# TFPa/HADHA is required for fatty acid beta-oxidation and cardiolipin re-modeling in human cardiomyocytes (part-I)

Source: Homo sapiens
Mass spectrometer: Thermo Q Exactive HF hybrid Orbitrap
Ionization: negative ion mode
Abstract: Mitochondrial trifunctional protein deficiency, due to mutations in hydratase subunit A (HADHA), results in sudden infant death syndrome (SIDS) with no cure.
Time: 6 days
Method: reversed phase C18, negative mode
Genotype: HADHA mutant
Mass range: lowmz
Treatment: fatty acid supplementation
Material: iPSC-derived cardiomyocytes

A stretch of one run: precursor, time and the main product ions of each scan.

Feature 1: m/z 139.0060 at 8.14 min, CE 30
strong (>30%): 96.9589 139.0060
weak (<5%): 80.0184

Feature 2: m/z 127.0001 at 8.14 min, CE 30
strong (>30%): 125.0958

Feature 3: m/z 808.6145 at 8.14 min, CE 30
strong (>30%): 100.9324 115.9195 158.9745
weak (<5%): 304.2507

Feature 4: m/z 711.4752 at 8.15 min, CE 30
strong (>30%): 253.2172 279.2329 280.2366
medium (5-30%): 152.9948 254.2205 415.2256 651.6407
weak (<5%): 78.9576 281.2401 389.2101 416.2304

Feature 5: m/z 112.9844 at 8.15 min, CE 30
strong (>30%): 74.7917 82.8909 91.9188

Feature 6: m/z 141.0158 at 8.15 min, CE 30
strong (>30%): 107.9798 110.9466 141.0194

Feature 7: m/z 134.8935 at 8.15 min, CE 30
strong (>30%): 134.8935
weak (<5%): 99.9245

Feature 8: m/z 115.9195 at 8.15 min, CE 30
strong (>30%): 89.0133 115.9194
medium (5-30%): 99.9247 108.9089

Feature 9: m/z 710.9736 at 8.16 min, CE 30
strong (>30%): 253.2174 279.2330
medium (5-30%): 152.9949 254.2209 280.2362 415.2254 650.6381
weak (<5%): 78.9577 389.2097 393.3932 416.2286

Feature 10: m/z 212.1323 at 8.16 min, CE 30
strong (>30%): 146.0965 148.1122
medium (5-30%): 92.0493 134.0271 136.0427 141.0006 156.0116

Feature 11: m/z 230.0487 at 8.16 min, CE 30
strong (>30%): 75.5791 95.4971 184.0433 218.7548 218.7749

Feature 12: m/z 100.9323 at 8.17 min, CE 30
strong (>30%): 99.9246 100.9324

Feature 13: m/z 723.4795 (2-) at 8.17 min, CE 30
strong (>30%): 279.2329
medium (5-30%): 152.9948 280.2367 415.2256
weak (<5%): 592.3655

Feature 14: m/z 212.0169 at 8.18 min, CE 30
strong (>30%): 141.0003 146.0965 148.1122
medium (5-30%): 92.0493 136.0428 156.0115

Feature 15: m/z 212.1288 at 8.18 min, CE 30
strong (>30%): 146.0965 148.1122
medium (5-30%): 92.0493 136.0425 141.0004 156.0115

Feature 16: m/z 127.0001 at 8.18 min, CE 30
strong (>30%): 110.8224 117.4524

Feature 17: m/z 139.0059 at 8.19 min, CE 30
strong (>30%): 96.9588 139.0061
medium (5-30%): 120.9653

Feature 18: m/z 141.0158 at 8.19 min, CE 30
strong (>30%): 79.0980 109.3482

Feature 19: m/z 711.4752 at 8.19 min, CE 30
strong (>30%): 253.2173 279.2329 280.2366
medium (5-30%): 78.9579 152.9946 254.2212 415.2270
weak (<5%): 279.2680 389.2101 416.2299

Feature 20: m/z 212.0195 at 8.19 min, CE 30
strong (>30%): 92.0493 141.0004 146.0965 148.1121
medium (5-30%): 134.0268 136.0426 156.0116

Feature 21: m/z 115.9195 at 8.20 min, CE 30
strong (>30%): 89.0131 115.9194
medium (5-30%): 91.8608 99.9242

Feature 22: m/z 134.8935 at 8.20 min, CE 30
strong (>30%): 134.8936
weak (<5%): 94.0374 99.9249

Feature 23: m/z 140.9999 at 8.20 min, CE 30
strong (>30%): 70.5602 122.4264

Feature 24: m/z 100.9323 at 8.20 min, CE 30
strong (>30%): 99.9246 100.9324
weak (<5%): 100.9666

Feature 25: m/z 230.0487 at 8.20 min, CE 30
strong (>30%): 78.2691 106.1689 121.2154 126.5723 184.0435 195.2863 218.7605 220.1684

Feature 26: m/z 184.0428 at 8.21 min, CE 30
strong (>30%): 184.0427
medium (5-30%): 76.9687 166.0320
weak (<5%): 94.9789 97.8679 157.0514 182.0269

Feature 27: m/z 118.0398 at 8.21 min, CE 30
strong (>30%): 91.0293 118.0400
medium (5-30%): 100.9249

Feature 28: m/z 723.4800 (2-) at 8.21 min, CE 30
strong (>30%): 279.2329
medium (5-30%): 152.9949 415.2259
weak (<5%): 280.2363 592.3643

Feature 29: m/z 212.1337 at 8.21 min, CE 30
strong (>30%): 146.0965 148.1121
medium (5-30%): 92.0494 136.0426 141.0003 156.0114

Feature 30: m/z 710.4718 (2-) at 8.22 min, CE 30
strong (>30%): 279.2331
medium (5-30%): 152.9953 253.2173 415.2258
weak (<5%): 128.0685 139.3576 142.5483 220.7247 280.2371 389.2110 405.0593 579.3604 650.6358 712.6666 828.8640 1040.5182

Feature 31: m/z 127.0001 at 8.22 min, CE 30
strong (>30%): 75.8481 85.3446 114.2625

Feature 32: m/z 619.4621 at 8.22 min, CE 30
strong (>30%): 559.4421
medium (5-30%): 75.7250 107.6302 185.5412 220.3787 379.1274

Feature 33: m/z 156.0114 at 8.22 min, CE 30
strong (>30%): 92.0493 156.0114
weak (<5%): 78.9721 79.9798 129.0445

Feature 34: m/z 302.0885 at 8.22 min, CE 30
strong (>30%): 71.5273 73.5855 99.9716 146.1212 220.7332

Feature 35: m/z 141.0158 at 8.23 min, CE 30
strong (>30%): 81.7332 90.6619 133.7146

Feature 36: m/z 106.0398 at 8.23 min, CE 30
strong (>30%): 106.0399
weak (<5%): 75.7585 78.5405 83.7032 94.4271

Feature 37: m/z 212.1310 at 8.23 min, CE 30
strong (>30%): 92.0493 141.0004 146.0965 148.1122
medium (5-30%): 134.0270 136.0424 156.0117

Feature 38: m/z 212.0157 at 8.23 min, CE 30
strong (>30%): 146.0965 148.1122
medium (5-30%): 92.0494 134.0267 136.0425 141.0005 156.0116 212.0131

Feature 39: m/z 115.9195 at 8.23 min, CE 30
strong (>30%): 89.0134 115.9195
medium (5-30%): 99.9251 109.8848

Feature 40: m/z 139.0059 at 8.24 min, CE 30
strong (>30%): 96.9590 139.0062
medium (5-30%): 70.7042 81.7813 99.7083 109.9159

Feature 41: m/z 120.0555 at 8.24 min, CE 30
strong (>30%): 120.0554
medium (5-30%): 96.1702

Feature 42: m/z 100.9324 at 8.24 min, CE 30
strong (>30%): 99.9246 100.9324
weak (<5%): 100.9662

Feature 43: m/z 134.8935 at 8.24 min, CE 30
strong (>30%): 134.8936
weak (<5%): 96.8674 99.9244

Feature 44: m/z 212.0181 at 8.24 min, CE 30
strong (>30%): 141.0005 146.0965 148.1122
medium (5-30%): 92.0493 134.0271 136.0426 156.0115 212.0150

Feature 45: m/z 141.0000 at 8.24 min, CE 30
strong (>30%): 78.2923 97.0479

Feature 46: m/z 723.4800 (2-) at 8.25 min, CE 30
strong (>30%): 279.2330
medium (5-30%): 152.9949 280.2367 415.2256
weak (<5%): 592.3656

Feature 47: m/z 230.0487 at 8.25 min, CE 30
strong (>30%): 100.8705 123.8719 145.1868 184.0421 203.9739

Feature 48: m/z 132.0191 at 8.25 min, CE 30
strong (>30%): 77.0134 88.8413 122.3467 132.0187

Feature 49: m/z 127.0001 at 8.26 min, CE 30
strong (>30%): 77.4034 78.1278 78.7467 92.4813 109.1691

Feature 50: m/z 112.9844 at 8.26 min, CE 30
strong (>30%): 73.9434 78.0377 78.8851 80.0577 86.9864 90.1085 99.9760 101.0027 103.1056

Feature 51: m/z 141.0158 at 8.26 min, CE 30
strong (>30%): 76.7689 86.1500 88.5664 89.7236 111.4787 131.6593 141.0189

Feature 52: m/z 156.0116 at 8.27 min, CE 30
strong (>30%): 92.0493 156.0116
weak (<5%): 78.9720 79.9800 105.0480 129.0450

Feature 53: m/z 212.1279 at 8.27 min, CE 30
strong (>30%): 141.0004 146.0965 148.1122
medium (5-30%): 92.0494 134.0270 136.0426 156.0114

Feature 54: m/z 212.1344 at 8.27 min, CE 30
strong (>30%): 146.0965 148.1122
medium (5-30%): 92.0493 136.0426 141.0005 156.0114

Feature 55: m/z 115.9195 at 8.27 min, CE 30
strong (>30%): 115.9195
medium (5-30%): 89.0132 99.9245

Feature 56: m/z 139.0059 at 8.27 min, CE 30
strong (>30%): 96.9588 139.0060
weak (<5%): 71.0883 73.9364

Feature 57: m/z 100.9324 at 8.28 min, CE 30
strong (>30%): 99.9246 100.9323
weak (<5%): 100.9525

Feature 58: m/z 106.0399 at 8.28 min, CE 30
strong (>30%): 106.0399
weak (<5%): 79.8105 80.3112 83.5279

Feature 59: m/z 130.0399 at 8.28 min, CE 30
strong (>30%): 130.0404
medium (5-30%): 89.0132 94.7781

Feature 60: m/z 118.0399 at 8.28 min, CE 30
strong (>30%): 91.0292 118.0400
medium (5-30%): 100.9248

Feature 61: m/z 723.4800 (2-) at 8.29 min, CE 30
strong (>30%): 279.2330
medium (5-30%): 152.9948 415.2264
weak (<5%): 253.2186 280.2365 592.3681 1167.7250

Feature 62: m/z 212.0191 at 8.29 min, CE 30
strong (>30%): 141.0005 146.0965 148.1122
medium (5-30%): 92.0494 136.0428 156.0115

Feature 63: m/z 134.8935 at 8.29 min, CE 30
strong (>30%): 134.8936
weak (<5%): 99.9245
